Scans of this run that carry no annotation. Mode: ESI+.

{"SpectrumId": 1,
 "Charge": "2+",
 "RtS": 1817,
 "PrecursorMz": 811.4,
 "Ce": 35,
 "data": {"666.3": 143, "680.2": 448, "681.0": 109, "722.7": 135, "736.3": 119, "737.0": 999, "788.5": 235, "793.5": 113, "1066.5": 90, "1165.5": 186}}

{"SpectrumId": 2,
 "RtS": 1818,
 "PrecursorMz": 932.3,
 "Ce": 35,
 "data": {"767.2": 189, "778.0": 349, "799.4": 404, "823.0": 140, "827.5": 292, "828.1": 432, "860.9": 346, "873.7": 425, "898.7": 999, "899.6": 633}}

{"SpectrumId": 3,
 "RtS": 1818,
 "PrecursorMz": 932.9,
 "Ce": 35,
 "data": {"799.7": 355, "837.6": 323, "860.7": 374, "861.4": 764, "884.6": 285, "897.0": 252, "898.9": 999, "899.6": 579, "912.1": 285, "917.8": 218}}

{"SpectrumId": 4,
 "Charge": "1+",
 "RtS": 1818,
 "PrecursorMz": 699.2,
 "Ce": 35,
 "data": {"260.1": 98, "271.2": 22, "289.2": 21, "299.2": 26, "314.1": 49, "331.0": 70, "332.1": 38, "335.1": 18, "347.1": 999, "353.1": 104}}

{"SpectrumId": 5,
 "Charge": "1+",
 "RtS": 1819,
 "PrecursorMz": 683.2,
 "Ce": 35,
 "data": {"269.1": 25, "323.1": 63, "328.2": 23, "331.2": 18, "345.1": 13, "346.1": 26, "361.1": 999}}

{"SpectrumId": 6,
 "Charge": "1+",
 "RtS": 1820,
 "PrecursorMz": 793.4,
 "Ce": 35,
 "data": {"249.3": 254, "439.5": 361, "537.3": 122, "560.5": 156, "659.1": 672, "705.3": 143, "749.2": 360, "751.3": 550, "761.8": 290, "775.4": 999}}

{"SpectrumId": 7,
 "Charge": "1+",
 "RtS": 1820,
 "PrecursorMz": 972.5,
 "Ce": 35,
 "data": {"439.3": 999, "480.4": 206, "671.7": 172, "782.8": 328, "810.2": 293, "830.9": 383, "865.5": 733, "878.5": 168, "941.5": 444, "954.2": 151}}

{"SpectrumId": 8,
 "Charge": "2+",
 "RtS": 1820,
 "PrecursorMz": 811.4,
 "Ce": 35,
 "data": {"666.5": 120, "680.2": 564, "681.0": 167, "722.7": 106, "736.7": 999, "737.5": 231, "788.5": 226, "1164.6": 111, "1165.5": 158, "1222.6": 106}}

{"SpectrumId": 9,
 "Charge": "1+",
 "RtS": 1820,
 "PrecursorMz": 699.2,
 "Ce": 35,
 "data": {"260.1": 97, "286.0": 19, "289.1": 21, "297.2": 19, "299.0": 20, "314.1": 54, "331.0": 61, "332.2": 43, "347.1": 999, "353.1": 106}}

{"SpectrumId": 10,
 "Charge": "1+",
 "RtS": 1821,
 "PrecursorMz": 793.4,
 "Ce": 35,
 "data": {"235.4": 63, "279.3": 112, "554.3": 163, "561.1": 72, "617.5": 70, "627.2": 64, "656.8": 104, "672.0": 70, "699.1": 81, "774.5": 999}}

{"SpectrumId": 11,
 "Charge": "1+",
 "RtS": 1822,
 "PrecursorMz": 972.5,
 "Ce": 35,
 "data": {"327.4": 69, "393.4": 74, "406.5": 80, "421.2": 44, "438.3": 76, "439.4": 999, "598.3": 47, "810.0": 234, "942.6": 18}}

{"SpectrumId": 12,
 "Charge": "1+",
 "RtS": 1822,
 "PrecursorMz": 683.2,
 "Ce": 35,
 "data": {"269.1": 22, "305.1": 11, "323.1": 65, "328.1": 22, "331.1": 17, "345.1": 12, "346.2": 27, "361.1": 999}}

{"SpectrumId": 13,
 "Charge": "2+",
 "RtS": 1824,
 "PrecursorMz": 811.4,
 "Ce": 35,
 "data": {"666.2": 190, "679.9": 287, "680.6": 381, "722.7": 117, "736.7": 999, "737.4": 207, "788.3": 175, "793.5": 84, "1164.5": 81, "1165.5": 178}}

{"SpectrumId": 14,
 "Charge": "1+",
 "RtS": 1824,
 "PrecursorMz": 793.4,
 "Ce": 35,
 "data": {"439.4": 790, "459.2": 275, "473.2": 506, "511.3": 712, "607.6": 430, "626.3": 363, "719.7": 741, "727.9": 735, "764.5": 999, "775.2": 637}}

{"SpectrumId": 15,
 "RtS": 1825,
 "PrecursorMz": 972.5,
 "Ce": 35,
 "data": {"393.1": 73, "416.0": 26, "439.4": 999, "457.3": 24, "689.4": 146, "746.5": 173, "774.8": 34, "810.8": 50, "936.3": 116}}

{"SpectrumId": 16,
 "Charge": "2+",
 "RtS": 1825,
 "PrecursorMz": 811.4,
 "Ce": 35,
 "data": {"666.3": 160, "680.2": 486, "681.0": 131, "722.8": 107, "736.7": 999, "737.4": 380, "788.5": 217, "1164.6": 145, "1165.5": 151, "1222.5": 139}}

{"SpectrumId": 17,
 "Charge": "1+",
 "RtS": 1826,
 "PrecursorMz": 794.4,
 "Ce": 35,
 "data": {"240.2": 232, "548.0": 905, "632.0": 999, "643.1": 323, "673.9": 463, "721.3": 489, "730.2": 179, "762.2": 153, "776.4": 511, "778.5": 625}}

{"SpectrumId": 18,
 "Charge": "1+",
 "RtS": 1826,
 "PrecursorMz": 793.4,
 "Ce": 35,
 "data": {"308.3": 169, "365.5": 170, "473.4": 92, "717.1": 93, "745.4": 126, "750.7": 220, "760.5": 434, "763.5": 545, "765.1": 116, "774.4": 999}}

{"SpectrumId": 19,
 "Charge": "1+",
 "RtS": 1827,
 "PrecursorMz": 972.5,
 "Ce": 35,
 "data": {"383.3": 55, "393.0": 28, "439.3": 999, "567.1": 63, "570.5": 27, "746.0": 23, "760.4": 20, "791.9": 65, "810.2": 44, "937.6": 27}}

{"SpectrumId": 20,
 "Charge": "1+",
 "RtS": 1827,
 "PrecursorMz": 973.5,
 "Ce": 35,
 "data": {"294.6": 112, "343.6": 91, "393.3": 202, "439.4": 999, "440.2": 564, "615.5": 132, "683.3": 151, "755.5": 275, "883.5": 340, "957.3": 167}}

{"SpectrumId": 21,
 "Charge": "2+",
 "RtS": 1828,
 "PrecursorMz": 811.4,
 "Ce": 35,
 "data": {"666.4": 177, "680.2": 502, "680.9": 142, "722.7": 108, "736.8": 999, "737.5": 291, "788.3": 157, "1164.5": 77, "1165.5": 199, "1222.5": 94}}

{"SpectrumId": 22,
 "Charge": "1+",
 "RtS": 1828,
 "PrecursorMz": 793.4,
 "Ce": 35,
 "data": {"344.2": 251, "423.4": 214, "539.3": 267, "554.0": 763, "573.3": 347, "583.4": 234, "717.1": 248, "761.3": 369, "768.7": 999, "775.4": 210}}

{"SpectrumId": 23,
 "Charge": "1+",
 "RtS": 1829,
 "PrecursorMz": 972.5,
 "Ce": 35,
 "data": {"271.2": 111, "301.5": 36, "315.1": 32, "329.3": 104, "374.2": 51, "439.2": 999, "747.3": 87, "774.3": 259, "810.3": 32, "954.6": 170}}

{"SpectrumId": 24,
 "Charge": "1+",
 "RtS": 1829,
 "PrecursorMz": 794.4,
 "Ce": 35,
 "data": {"359.8": 427, "440.1": 447, "571.3": 580, "632.5": 668, "645.4": 570, "696.3": 939, "731.9": 999, "736.5": 693, "742.3": 365, "747.7": 489}}

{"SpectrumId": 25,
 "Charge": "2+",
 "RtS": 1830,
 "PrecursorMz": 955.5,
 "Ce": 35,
 "data": {"701.5": 697, "706.3": 234, "731.3": 999, "1120.8": 652, "1124.9": 408}}

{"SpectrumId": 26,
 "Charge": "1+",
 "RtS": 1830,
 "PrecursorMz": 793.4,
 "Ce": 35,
 "data": {"439.5": 167, "538.0": 234, "671.4": 263, "721.3": 447, "727.9": 84, "738.0": 214, "753.7": 925, "761.3": 129, "775.6": 999, "780.0": 546}}

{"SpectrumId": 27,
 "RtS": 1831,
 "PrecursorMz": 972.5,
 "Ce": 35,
 "data": {"393.5": 108, "439.3": 999, "601.0": 23, "742.0": 122, "748.4": 18, "792.9": 59, "810.2": 289, "880.9": 20}}

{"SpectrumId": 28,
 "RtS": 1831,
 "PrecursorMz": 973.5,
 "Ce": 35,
 "data": {"394.5": 184, "439.2": 919, "440.2": 999, "509.0": 153, "512.3": 188, "904.6": 260, "933.9": 219, "942.1": 180, "949.1": 948, "957.7": 719}}

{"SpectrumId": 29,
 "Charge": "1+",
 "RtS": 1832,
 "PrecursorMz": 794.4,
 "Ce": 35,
 "data": {"396.0": 234, "422.2": 254, "439.4": 220, "528.3": 187, "632.2": 999, "666.3": 671, "704.4": 998, "727.5": 405, "735.4": 244, "738.9": 205}}

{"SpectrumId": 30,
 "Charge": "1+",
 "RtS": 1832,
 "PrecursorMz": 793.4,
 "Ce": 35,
 "data": {"277.1": 96, "317.4": 86, "350.1": 167, "439.1": 88, "486.2": 105, "497.2": 121, "757.8": 124, "762.2": 598, "772.6": 999, "775.6": 437}}

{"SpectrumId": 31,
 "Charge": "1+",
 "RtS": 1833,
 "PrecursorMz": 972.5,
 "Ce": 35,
 "data": {"354.0": 99, "393.4": 64, "439.1": 999, "583.1": 95, "590.4": 137, "591.1": 37, "649.1": 56, "791.9": 58, "792.6": 39, "810.4": 267}}

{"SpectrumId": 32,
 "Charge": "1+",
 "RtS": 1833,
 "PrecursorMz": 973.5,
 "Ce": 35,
 "data": {"393.5": 229, "421.4": 320, "439.2": 622, "439.9": 823, "440.6": 921, "765.8": 999, "785.3": 798, "806.9": 263, "826.0": 228, "955.7": 218}}

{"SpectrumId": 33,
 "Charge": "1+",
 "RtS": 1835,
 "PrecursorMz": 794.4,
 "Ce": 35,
 "data": {"421.2": 191, "596.3": 99, "631.3": 341, "682.3": 94, "702.5": 301, "714.4": 164, "729.4": 526, "749.4": 334, "774.8": 999, "776.4": 342}}

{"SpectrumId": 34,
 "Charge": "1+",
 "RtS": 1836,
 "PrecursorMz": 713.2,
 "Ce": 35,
 "data": {"260.2": 39, "299.0": 11, "303.2": 16, "328.1": 53, "331.2": 30, "335.1": 13, "345.1": 25, "346.2": 32, "353.0": 91, "361.1": 999}}

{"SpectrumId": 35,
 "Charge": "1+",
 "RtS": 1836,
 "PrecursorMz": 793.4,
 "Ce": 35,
 "data": {"421.3": 134, "439.4": 84, "559.8": 81, "578.9": 273, "594.5": 82, "599.3": 87, "727.1": 102, "761.0": 185, "773.2": 999, "774.2": 371}}

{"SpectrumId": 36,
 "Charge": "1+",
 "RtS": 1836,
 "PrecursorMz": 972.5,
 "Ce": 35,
 "data": {"393.3": 316, "439.2": 999, "590.3": 110, "626.2": 188, "747.2": 118, "750.0": 204, "774.8": 230, "782.4": 146, "810.4": 97, "944.3": 212}}

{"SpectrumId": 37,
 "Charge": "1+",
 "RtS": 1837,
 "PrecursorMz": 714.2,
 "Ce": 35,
 "data": {"260.1": 51, "261.1": 32, "328.1": 54, "329.1": 44, "332.0": 34, "346.1": 51, "353.1": 93, "354.1": 81, "361.1": 928, "362.1": 999}}

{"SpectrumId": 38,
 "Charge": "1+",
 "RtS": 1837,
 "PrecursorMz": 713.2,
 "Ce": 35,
 "data": {"260.2": 39, "303.1": 11, "328.1": 45, "331.1": 28, "335.0": 14, "345.1": 26, "346.0": 31, "353.0": 90, "361.1": 999}}

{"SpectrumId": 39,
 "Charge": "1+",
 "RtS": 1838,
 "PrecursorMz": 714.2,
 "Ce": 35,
 "data": {"260.1": 42, "261.2": 34, "328.1": 33, "329.1": 38, "331.0": 38, "346.1": 62, "353.0": 78, "354.1": 61, "361.1": 966, "362.1": 999}}

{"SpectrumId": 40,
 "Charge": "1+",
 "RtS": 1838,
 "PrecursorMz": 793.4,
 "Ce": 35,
 "data": {"439.3": 530, "457.5": 463, "611.1": 194, "618.2": 210, "722.6": 450, "733.5": 211, "764.5": 999, "766.7": 386, "768.3": 186, "775.2": 216}}

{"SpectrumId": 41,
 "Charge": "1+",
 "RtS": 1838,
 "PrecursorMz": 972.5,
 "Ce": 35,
 "data": {"338.9": 134, "342.9": 47, "421.4": 28, "439.4": 999, "482.5": 39, "655.5": 61, "768.3": 18, "943.1": 208}}

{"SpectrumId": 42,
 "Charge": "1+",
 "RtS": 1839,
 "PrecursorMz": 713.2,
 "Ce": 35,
 "data": {"260.2": 32, "299.1": 12, "303.2": 17, "328.1": 41, "331.2": 31, "335.1": 12, "345.1": 25, "346.1": 32, "353.0": 83, "361.1": 999}}

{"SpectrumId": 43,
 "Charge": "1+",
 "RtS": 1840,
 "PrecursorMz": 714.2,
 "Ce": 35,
 "data": {"260.1": 47, "328.1": 34, "329.1": 38, "331.1": 37, "346.2": 56, "347.2": 32, "353.0": 94, "354.0": 72, "361.0": 999, "362.1": 978}}

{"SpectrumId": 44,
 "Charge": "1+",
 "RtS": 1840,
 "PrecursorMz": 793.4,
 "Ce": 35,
 "data": {"516.3": 182, "669.1": 286, "700.4": 172, "738.3": 344, "742.5": 343, "747.8": 999, "755.9": 243, "761.5": 446, "775.4": 199, "776.7": 203}}

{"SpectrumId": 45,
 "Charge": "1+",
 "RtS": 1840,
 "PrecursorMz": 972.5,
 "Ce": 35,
 "data": {"297.5": 181, "393.5": 33, "439.2": 999, "700.4": 259, "756.3": 54, "810.1": 207, "813.1": 190, "927.2": 580, "954.1": 56}}

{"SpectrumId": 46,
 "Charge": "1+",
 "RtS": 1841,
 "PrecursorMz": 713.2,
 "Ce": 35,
 "data": {"260.1": 41, "299.2": 12, "303.1": 13, "328.2": 42, "331.0": 35, "335.0": 15, "345.1": 27, "346.2": 36, "353.1": 85, "361.1": 999}}

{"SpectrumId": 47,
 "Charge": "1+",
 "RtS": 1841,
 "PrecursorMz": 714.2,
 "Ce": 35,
 "data": {"260.1": 43, "261.1": 34, "328.1": 40, "329.1": 42, "346.2": 56, "347.2": 31, "353.0": 99, "354.1": 67, "361.1": 931, "362.2": 999}}

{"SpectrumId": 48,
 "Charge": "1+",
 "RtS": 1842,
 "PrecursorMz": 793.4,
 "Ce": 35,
 "data": {"547.3": 203, "631.4": 335, "652.1": 228, "669.4": 387, "675.4": 235, "720.2": 132, "757.2": 383, "774.7": 534, "776.3": 194, "779.4": 999}}

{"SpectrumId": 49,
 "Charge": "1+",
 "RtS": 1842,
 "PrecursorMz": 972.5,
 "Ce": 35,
 "data": {"289.4": 220, "315.2": 280, "438.9": 486, "439.5": 999, "543.5": 81, "742.9": 544, "873.7": 226, "957.1": 370}}

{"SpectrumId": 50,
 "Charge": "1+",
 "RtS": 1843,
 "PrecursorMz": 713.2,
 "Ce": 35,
 "data": {"260.2": 47, "299.0": 13, "303.1": 15, "328.1": 50, "331.1": 34, "335.0": 11, "345.1": 29, "346.1": 31, "353.0": 102, "361.1": 999}}

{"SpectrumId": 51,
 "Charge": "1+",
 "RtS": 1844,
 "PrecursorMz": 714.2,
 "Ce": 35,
 "data": {"260.1": 35, "328.1": 38, "329.1": 37, "331.1": 31, "332.2": 33, "346.0": 57, "353.0": 91, "354.0": 69, "361.1": 847, "362.1": 999}}

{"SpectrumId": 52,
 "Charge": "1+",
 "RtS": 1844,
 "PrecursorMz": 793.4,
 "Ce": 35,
 "data": {"299.5": 446, "394.2": 326, "603.3": 513, "617.0": 271, "617.6": 291, "631.3": 999, "668.5": 344, "756.7": 680, "775.2": 384, "779.5": 376}}

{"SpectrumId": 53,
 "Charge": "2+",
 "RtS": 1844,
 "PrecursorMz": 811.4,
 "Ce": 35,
 "data": {"666.3": 136, "680.2": 530, "680.8": 174, "722.8": 153, "736.4": 198, "737.0": 999, "788.3": 144, "793.6": 138, "1165.5": 181, "1222.5": 98}}

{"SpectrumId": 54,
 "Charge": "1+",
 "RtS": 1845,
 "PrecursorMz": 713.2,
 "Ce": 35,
 "data": {"260.1": 37, "299.0": 10, "303.1": 13, "328.1": 44, "331.0": 32, "345.1": 23, "346.1": 29, "353.0": 69, "361.1": 999}}

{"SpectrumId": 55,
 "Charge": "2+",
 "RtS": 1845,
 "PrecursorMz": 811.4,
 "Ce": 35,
 "data": {"666.4": 94, "680.2": 469, "680.9": 118, "736.7": 999, "737.4": 292, "788.6": 198, "793.7": 123, "1066.5": 83, "1164.7": 92, "1165.6": 145}}

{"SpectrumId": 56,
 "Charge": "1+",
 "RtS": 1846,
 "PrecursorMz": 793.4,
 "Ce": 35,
 "data": {"360.4": 512, "455.4": 493, "554.0": 999, "617.2": 490, "664.0": 218, "695.8": 236, "718.6": 455, "746.8": 796, "775.5": 981, "779.3": 367}}

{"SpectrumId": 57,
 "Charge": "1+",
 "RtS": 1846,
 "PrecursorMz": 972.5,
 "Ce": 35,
 "data": {"393.5": 270, "439.2": 999, "449.3": 238, "718.5": 317, "792.2": 130, "795.8": 815, "810.0": 105, "873.2": 155, "885.7": 223, "955.4": 392}}

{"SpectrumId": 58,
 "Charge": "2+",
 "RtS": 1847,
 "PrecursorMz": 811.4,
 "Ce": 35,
 "data": {"666.2": 117, "680.4": 559, "722.7": 91, "723.4": 65, "736.9": 999, "788.5": 140, "793.7": 116, "1066.5": 60, "1165.5": 165, "1222.6": 58}}

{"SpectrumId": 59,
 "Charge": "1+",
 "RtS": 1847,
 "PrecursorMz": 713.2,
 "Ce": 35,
 "data": {"260.1": 31, "299.0": 13, "303.3": 15, "328.1": 34, "331.0": 35, "335.0": 13, "345.1": 32, "346.1": 38, "353.1": 68, "361.1": 999}}

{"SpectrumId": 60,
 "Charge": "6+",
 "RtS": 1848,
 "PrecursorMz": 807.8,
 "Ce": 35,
 "data": {"741.9": 305, "759.9": 678, "767.3": 108, "840.7": 283, "847.0": 155, "900.1": 142, "903.5": 162, "919.0": 363, "1012.9": 999, "1120.7": 204}}

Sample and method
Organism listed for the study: Spinacia oleracea
MS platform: LTQ-FT (Thermo Fisher Scientific)
Sample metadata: cultivar: Kurohaminstarland; tissue: leaf; organism: Spinacia oleracea
Study: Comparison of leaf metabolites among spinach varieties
